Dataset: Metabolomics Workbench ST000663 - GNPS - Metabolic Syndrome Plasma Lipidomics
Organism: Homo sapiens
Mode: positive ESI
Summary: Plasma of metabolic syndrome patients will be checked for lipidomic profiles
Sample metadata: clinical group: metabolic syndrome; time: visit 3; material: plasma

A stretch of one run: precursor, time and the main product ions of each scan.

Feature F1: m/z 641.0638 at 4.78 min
(223.053 3) (224.055 3) (280.117 3) (337.186 3) (454.122 4) (455.131 6) (509.185 3) (510.190 12) (511.190 21) (566.249 4) (567.250 19) (622.308 3) (623.315 100) (624.317 19)

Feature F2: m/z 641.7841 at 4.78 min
(223.051 2) (224.055 2) (280.118 2) (281.121 2) (337.182 2) (455.128 4) (456.132 3) (510.193 3) (511.190 12) (512.194 18) (567.255 5) (568.257 15) (623.318 3) (624.319 100)

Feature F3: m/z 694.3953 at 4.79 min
(74.098 16) (184.068 1) (184.082 1) (565.251 1) (579.507 3) (579.535 11) (579.555 1) (621.302 18) (694.396 100)

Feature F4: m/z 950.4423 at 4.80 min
(313.139 2) (509.185 4) (565.247 16) (621.264 7) (621.308 100) (622.306 3) (638.334 31) (640.287 7) (644.297 3) (659.253 4) (719.273 14) (719.302 1) (737.289 2) (950.433 71)

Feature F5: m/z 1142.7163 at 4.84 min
(427.356 1) (487.377 12) (509.184 3) (522.392 2) (565.246 6) (621.309 100) (638.334 38) (1107.679 4) (1125.690 14) (1142.715 15)

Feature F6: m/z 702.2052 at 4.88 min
(184.075 11) (223.062 17) (266.998 14) (281.051 22) (297.082 13) (299.063 6) (341.017 30) (355.070 81) (371.102 73) (429.090 42) (445.117 44) (643.289 7) (667.181 10) (702.212 100)

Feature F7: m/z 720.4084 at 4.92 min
(100.114 9) (125.000 3) (149.025 3) (184.071 28) (313.135 5) (363.343 12) (391.298 4) (447.341 2) (465.345 9) (466.353 7) (621.297 7) (660.287 4) (678.265 4) (720.415 100)

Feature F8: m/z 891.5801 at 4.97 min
(219.175 97) (306.108 11) (468.211 18) (501.337 13) (519.198 46) (524.272 57) (575.254 31) (631.325 81) (687.383 30) (687.405 12) (743.442 18) (800.490 17) (831.400 21) (891.587 100)

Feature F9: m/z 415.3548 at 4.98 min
(107.087 24) (119.081 100) (149.099 28) (151.077 99) (177.090 15) (191.109 16) (205.123 33) (211.111 50) (256.968 28) (303.084 40)

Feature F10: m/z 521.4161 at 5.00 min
(59.063 51) (88.114 4) (167.067 3) (253.000 4) (361.096 13) (400.943 7) (407.359 9) (461.338 2) (504.356 8) (521.423 100)

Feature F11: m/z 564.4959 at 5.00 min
(59.064 2) (60.082 4) (100.111 5) (102.129 76) (133.083 9) (203.104 8) (392.103 10) (426.351 5) (504.210 10) (504.229 18) (547.331 100)

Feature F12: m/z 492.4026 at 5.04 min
(59.064 2) (60.085 3) (88.112 3) (100.117 2) (102.129 100) (251.045 34) (307.113 38) (363.171 88) (376.211 2) (411.092 5) (419.236 55) (475.271 3) (475.300 73) (492.397 27)

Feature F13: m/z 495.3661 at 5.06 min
(59.064 2) (125.060 10) (141.059 2) (153.054 27) (157.049 3) (169.052 4) (349.279 2) (374.941 4) (381.330 6) (392.943 4) (406.236 3) (413.267 12) (419.351 100) (495.364 58)

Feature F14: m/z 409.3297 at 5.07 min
(71.087 14) (113.133 4) (149.024 85) (150.028 100) (151.071 2) (167.029 5) (167.039 18) (205.125 8) (349.251 7) (358.294 7) (392.288 89)

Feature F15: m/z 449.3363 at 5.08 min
(59.063 76) (430.396 18) (431.395 11) (449.338 100)

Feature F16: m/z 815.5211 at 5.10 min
(184.073 85) (185.072 4) (219.174 85) (602.302 21) (658.371 44) (675.539 100) (686.386 15) (781.556 24) (781.570 40) (797.546 8) (797.578 32) (798.491 24)

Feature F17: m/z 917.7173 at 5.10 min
(455.306 5) (455.331 11) (455.353 100) (485.352 97) (675.539 7) (686.531 33) (694.520 61) (697.505 34) (697.544 27) (813.476 22) (857.517 37) (857.549 34) (857.590 30) (917.707 15)

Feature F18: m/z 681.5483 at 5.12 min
(184.074 8) (331.131 4) (433.152 7) (468.467 4) (474.477 3) (492.474 2) (498.484 27) (561.350 5) (583.250 4) (621.294 2) (622.480 48) (639.317 15) (664.452 4) (681.548 100)

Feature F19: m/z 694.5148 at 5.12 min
(252.234 2) (280.259 2) (286.934 2) (346.009 2) (448.776 2) (474.463 6) (492.475 10) (579.531 11) (624.404 4) (628.403 3) (654.404 3) (654.438 2) (664.982 9) (694.515 100)

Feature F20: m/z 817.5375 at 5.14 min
(163.111 9) (219.175 26) (364.183 9) (470.223 14) (503.298 5) (526.284 7) (576.271 6) (632.332 21) (688.392 66) (713.491 8) (744.457 30) (757.564 7) (800.514 16) (817.544 100)

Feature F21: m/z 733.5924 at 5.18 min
(184.074 45) (414.300 2) (675.541 100) (733.585 41)

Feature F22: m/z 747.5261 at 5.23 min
(184.073 5) (564.473 12) (688.468 16) (715.492 23) (720.542 1) (721.033 1) (726.847 2) (727.189 4) (730.475 2) (747.534 100)

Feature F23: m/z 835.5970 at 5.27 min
(183.137 13) (184.076 9) (219.175 33) (236.235 10) (492.480 15) (493.480 31) (511.489 9) (575.503 79) (623.506 8) (775.477 100) (799.520 9) (817.585 67) (818.527 24) (835.593 77)

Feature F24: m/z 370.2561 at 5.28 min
(86.098 4) (104.116 3) (162.946 62) (180.961 8) (240.022 9) (262.254 60) (361.252 49) (361.271 11) (370.254 100)

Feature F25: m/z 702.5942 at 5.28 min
(86.098 2) (125.000 5) (184.073 100) (185.076 31) (684.547 6) (700.303 3)

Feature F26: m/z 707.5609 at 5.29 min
(86.096 2) (124.999 1) (184.074 11) (185.076 4) (494.480 3) (494.501 2) (518.498 1) (524.500 24) (648.494 41) (707.563 100)

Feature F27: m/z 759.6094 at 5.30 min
(184.074 31) (683.548 1) (701.557 100)

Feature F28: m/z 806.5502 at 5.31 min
(184.074 24) (222.080 3) (494.283 2) (537.352 4) (550.361 2) (621.440 4) (621.544 2) (650.431 6) (660.443 3) (661.465 35) (690.458 11) (760.536 3) (804.013 1) (806.553 100)

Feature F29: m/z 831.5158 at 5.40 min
(184.073 33) (219.175 18) (350.164 6) (378.168 5) (401.192 9) (568.320 7) (606.404 8) (646.449 5) (685.473 5) (686.486 7) (758.442 7) (771.551 6) (773.556 8) (786.505 100)

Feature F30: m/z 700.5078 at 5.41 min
(119.088 8) (184.073 25) (402.184 5) (516.465 6) (516.481 12) (517.466 4) (517.483 5) (640.437 6) (640.476 27) (641.471 100) (652.460 8) (689.574 4) (698.321 6) (700.503 60)

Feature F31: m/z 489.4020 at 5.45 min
(59.063 26) (167.073 3) (431.356 14) (489.406 100)

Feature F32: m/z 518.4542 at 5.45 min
(88.086 1) (88.114 60) (167.067 2) (207.102 2) (413.349 1) (421.363 3) (431.352 24) (438.379 2) (516.789 1) (518.457 100)

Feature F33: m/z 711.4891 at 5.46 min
(59.063 5) (146.980 3) (488.479 3) (506.505 2) (528.474 58) (652.467 100) (709.240 3)

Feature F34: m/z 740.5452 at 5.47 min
(88.119 10) (184.076 28) (185.073 4) (524.352 10) (690.554 4) (740.548 100)

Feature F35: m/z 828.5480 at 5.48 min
(125.001 1) (184.073 16) (185.076 1) (476.299 1) (730.539 1) (766.512 2) (769.480 1) (810.583 13) (828.547 100)

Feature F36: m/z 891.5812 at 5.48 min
(184.073 5) (219.178 38) (525.292 12) (614.505 25) (614.515 13) (614.538 13) (711.530 9) (782.497 19) (799.488 15) (799.515 37) (799.535 15) (804.555 68) (891.581 100)

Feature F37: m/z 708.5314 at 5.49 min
(88.114 3) (184.071 4) (187.036 1) (455.806 7) (488.482 8) (506.484 6) (506.500 8) (545.342 1) (668.442 4) (678.978 3) (679.006 6) (689.561 2) (691.395 2) (708.530 100)

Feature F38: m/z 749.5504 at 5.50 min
(184.072 5) (528.468 1) (566.489 12) (690.482 19) (690.530 1) (691.545 1) (691.575 1) (711.524 1) (719.520 1) (727.565 1) (749.547 100)

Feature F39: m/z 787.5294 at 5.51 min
(184.075 7) (235.147 1) (444.216 7) (503.285 2) (646.496 6) (668.427 4) (727.507 7) (728.450 1) (787.524 100)

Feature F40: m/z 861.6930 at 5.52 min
(184.073 65) (413.266 78) (414.270 76) (415.194 19) (415.231 8) (415.278 53) (469.357 31) (537.506 13) (601.509 42) (774.556 100) (801.473 11) (801.509 38) (843.562 6) (861.693 58)

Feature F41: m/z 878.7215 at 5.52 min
(184.073 6) (413.354 1) (431.353 35) (432.356 12) (601.516 100) (818.537 4) (861.539 11) (861.573 3) (861.703 4) (878.733 3)

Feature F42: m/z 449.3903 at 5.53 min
(59.063 32) (71.089 5) (137.091 4) (165.086 6) (165.093 3) (166.094 3) (167.069 2) (178.088 2) (180.112 1) (206.123 4) (403.342 2) (431.380 100) (432.353 15) (432.374 3)

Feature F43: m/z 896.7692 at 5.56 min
(184.072 25) (429.375 65) (430.378 100) (431.377 89) (432.361 51) (433.355 30) (449.361 14) (506.253 18) (582.287 13) (810.486 12) (836.509 24) (852.549 23) (854.573 11) (896.760 21)

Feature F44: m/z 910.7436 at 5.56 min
(289.181 1) (427.991 1) (429.372 100) (447.345 12) (447.378 10) (464.408 6) (893.754 10) (910.733 2)

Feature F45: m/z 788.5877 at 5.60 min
(184.074 18) (730.534 100) (754.535 4) (755.529 3) (755.556 1)

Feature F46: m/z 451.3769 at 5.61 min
(151.076 24) (165.090 29) (177.092 20) (179.110 18) (191.110 31) (293.213 23) (307.227 22) (321.245 20) (355.297 21) (373.315 52) (391.314 20) (391.324 20) (409.328 54) (451.382 100)

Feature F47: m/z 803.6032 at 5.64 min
(184.073 24) (219.174 100) (220.178 79) (221.181 17) (413.265 11) (619.468 8) (620.471 38) (730.464 4) (743.457 3) (744.462 38) (780.551 4) (786.534 24)

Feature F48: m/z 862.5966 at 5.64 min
(184.073 13) (219.173 2) (520.496 1) (526.323 2) (585.515 5) (585.541 2) (608.306 1) (802.487 3) (802.526 3) (804.549 100) (831.515 2) (845.511 1) (845.548 2) (862.595 28)

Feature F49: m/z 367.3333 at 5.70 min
(123.124 3) (147.116 9) (159.115 9) (367.337 100)

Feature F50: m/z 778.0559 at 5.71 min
(125.000 4) (184.073 91) (185.076 7) (594.529 2) (595.466 1) (719.442 2) (719.516 4) (719.532 2) (719.582 2) (756.553 100) (756.600 3) (757.550 100) (758.567 38)

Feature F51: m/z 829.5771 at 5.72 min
(184.073 12) (185.078 2) (646.485 6) (646.511 2) (756.559 8) (769.460 2) (770.475 6) (811.641 1) (829.575 100)

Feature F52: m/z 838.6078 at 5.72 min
(184.073 12) (502.329 1) (778.040 1) (778.527 2) (780.548 100) (838.604 17)

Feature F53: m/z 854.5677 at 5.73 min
(184.074 17) (577.517 26) (794.504 2) (837.542 3) (854.565 100)

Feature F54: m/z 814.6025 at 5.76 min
(184.073 19) (631.459 2) (755.461 3) (756.550 100) (780.552 15) (781.552 10) (814.600 17)

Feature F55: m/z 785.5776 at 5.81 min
(184.073 12) (185.077 4) (186.079 4) (187.080 2) (188.084 1) (542.490 4) (666.481 7) (725.553 39) (726.483 2) (756.553 4) (756.575 1) (780.553 3) (785.569 100)

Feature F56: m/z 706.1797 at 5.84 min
(86.098 2) (125.000 4) (184.074 100) (185.076 31) (186.078 13) (687.573 3) (703.311 1)

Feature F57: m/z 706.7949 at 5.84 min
(124.999 3) (184.073 100) (185.076 42) (186.077 37) (187.081 6) (688.569 5) (704.322 3)

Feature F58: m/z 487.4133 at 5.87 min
(151.066 5) (165.090 27) (177.094 15) (189.093 15) (203.103 30) (205.122 6) (217.117 2) (231.140 6) (417.368 8) (427.357 68) (445.372 3) (487.417 100)

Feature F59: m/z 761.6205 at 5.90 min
(124.999 1) (184.073 36) (185.078 1) (502.491 2) (524.313 2) (597.482 1) (683.444 2) (685.560 1) (703.573 100) (704.593 1) (706.528 1) (744.558 2)

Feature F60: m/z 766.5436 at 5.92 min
(184.074 10) (561.487 3) (577.519 43) (583.469 11) (666.484 3) (707.460 13) (707.538 3) (708.540 3) (725.555 4) (726.566 3) (749.545 4) (757.549 3) (758.545 2) (766.536 100)

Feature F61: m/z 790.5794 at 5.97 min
(184.073 100) (605.539 12) (607.464 12) (648.499 7) (649.508 32) (731.450 22) (732.554 7) (756.548 82) (757.548 51) (780.553 30) (781.548 12) (782.563 25) (782.600 9) (783.574 20)

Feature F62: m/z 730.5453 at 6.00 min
(86.098 2) (125.001 3) (184.074 100) (185.077 22) (712.580 5) (728.243 2)

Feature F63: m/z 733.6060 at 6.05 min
(86.098 1) (125.000 4) (184.073 100) (185.076 28) (731.190 5)

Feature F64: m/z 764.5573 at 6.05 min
(184.073 17) (337.277 2) (339.292 1) (526.333 1) (579.539 1) (623.502 35) (762.098 1) (764.547 100)

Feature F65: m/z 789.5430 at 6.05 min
(125.003 3) (450.312 4) (476.305 9) (478.332 14) (479.333 4) (550.323 22) (551.328 7) (552.319 4) (603.536 10) (604.534 4) (623.493 8) (648.517 45) (770.476 5) (789.541 100)

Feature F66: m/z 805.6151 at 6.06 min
(184.074 29) (599.513 1) (600.517 2) (621.516 1) (622.481 3) (746.445 1) (746.474 2) (782.581 2) (787.628 1) (805.611 100)

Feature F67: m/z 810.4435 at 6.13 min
(86.098 2) (124.999 5) (184.074 100) (185.076 33) (186.077 26) (187.082 3) (496.334 3) (794.564 12) (795.569 18) (796.568 13) (796.600 2) (806.565 46) (807.573 31) (808.570 15)

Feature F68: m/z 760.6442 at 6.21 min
(86.098 2) (125.000 4) (184.074 100) (185.077 44) (186.078 18) (758.131 6)

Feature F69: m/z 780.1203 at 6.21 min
(125.000 2) (184.074 65) (185.077 8) (758.567 82) (759.569 100) (760.573 34)

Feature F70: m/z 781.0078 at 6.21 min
(86.099 2) (125.000 3) (184.073 84) (185.076 14) (186.079 4) (575.502 5) (591.520 2) (597.490 10) (721.474 5) (758.569 47) (759.572 96) (760.574 100) (761.584 36) (762.582 2)

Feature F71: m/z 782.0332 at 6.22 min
(86.098 2) (125.000 3) (184.074 100) (496.335 2) (526.340 1) (758.554 1) (759.565 2) (760.570 2) (761.585 3) (762.584 1) (763.583 1) (780.044 2)

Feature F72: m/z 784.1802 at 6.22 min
(86.098 3) (125.000 7) (184.073 100) (185.076 28) (496.338 1) (497.340 1) (781.055 5) (782.572 1)

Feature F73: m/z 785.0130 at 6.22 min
(86.098 2) (125.000 5) (184.073 100) (185.076 36) (186.078 14) (782.043 6)

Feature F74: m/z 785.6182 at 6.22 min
(125.000 3) (184.073 100) (185.076 40) (186.078 28) (187.081 4) (783.043 5)

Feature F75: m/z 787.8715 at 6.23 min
(125.001 2) (184.073 55) (185.075 12) (186.076 13) (187.081 7) (188.077 2) (758.566 92) (759.578 4) (782.564 100) (783.563 6) (785.563 4)

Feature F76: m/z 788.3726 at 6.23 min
(125.002 2) (184.073 33) (185.071 1) (185.078 1) (186.078 2) (758.557 100) (759.574 77) (759.612 11) (782.569 94) (783.574 83)

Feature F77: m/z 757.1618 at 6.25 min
(86.094 2) (125.000 2) (184.073 100) (185.075 7) (738.581 2)

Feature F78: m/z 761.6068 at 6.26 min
(125.000 3) (184.073 100) (185.076 41) (186.078 29) (187.081 4) (759.125 4)

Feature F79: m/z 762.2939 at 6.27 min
(86.098 3) (125.001 6) (184.073 100) (185.076 41) (186.077 34) (187.081 5) (758.568 4) (759.146 3)

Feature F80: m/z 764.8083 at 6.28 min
(313.273 1) (354.279 1) (579.533 11) (621.500 1) (623.500 100)

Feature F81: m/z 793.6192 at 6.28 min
(125.001 2) (184.073 100) (185.076 14) (186.079 2) (623.501 4) (758.565 49) (759.569 92) (760.571 62) (761.574 16) (782.566 8) (783.568 11) (784.580 15) (785.587 14) (786.584 6)

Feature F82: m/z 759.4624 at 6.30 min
(86.098 2) (125.000 5) (184.074 100) (185.076 19) (496.338 1) (757.130 4)

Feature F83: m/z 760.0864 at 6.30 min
(86.098 3) (125.000 6) (184.073 100) (185.076 24) (757.130 4)

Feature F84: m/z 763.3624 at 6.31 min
(124.999 4) (184.074 100) (185.075 46) (186.077 42) (187.079 5) (188.085 8) (623.477 6) (623.499 4) (623.517 18) (748.591 6) (749.576 6) (758.596 8) (759.564 20) (759.596 4)

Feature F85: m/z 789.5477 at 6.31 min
(125.000 2) (184.075 15) (185.077 6) (186.077 6) (478.333 7) (502.328 5) (526.343 3) (604.528 3) (604.555 3) (758.552 4) (758.585 2) (784.591 11) (785.595 7) (789.556 100)

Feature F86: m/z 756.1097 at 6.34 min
(86.097 1) (125.001 10) (184.074 100) (185.076 6) (747.567 3)

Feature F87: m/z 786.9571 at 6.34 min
(86.098 2) (124.999 4) (184.073 100) (185.076 36) (186.078 14) (746.567 3) (747.575 3) (784.059 6)

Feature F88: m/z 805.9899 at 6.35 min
(125.000 1) (184.073 57) (185.076 5) (758.565 3) (759.564 3) (782.559 2) (783.567 4) (784.580 100) (785.584 96) (786.584 4)

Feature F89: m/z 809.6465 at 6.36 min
(86.098 2) (125.000 5) (184.073 100) (185.076 33) (523.357 2) (806.983 12)

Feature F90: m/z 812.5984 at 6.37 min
(184.072 13) (185.076 5) (186.078 5) (187.080 1) (341.309 1) (627.531 6) (753.490 1) (782.564 1) (785.577 1) (786.594 1) (798.589 1) (808.581 2) (810.592 1) (812.593 100)

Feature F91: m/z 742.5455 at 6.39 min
(184.073 2) (313.273 5) (314.277 5) (315.278 3) (599.499 9) (599.576 1) (600.503 21) (601.507 100)
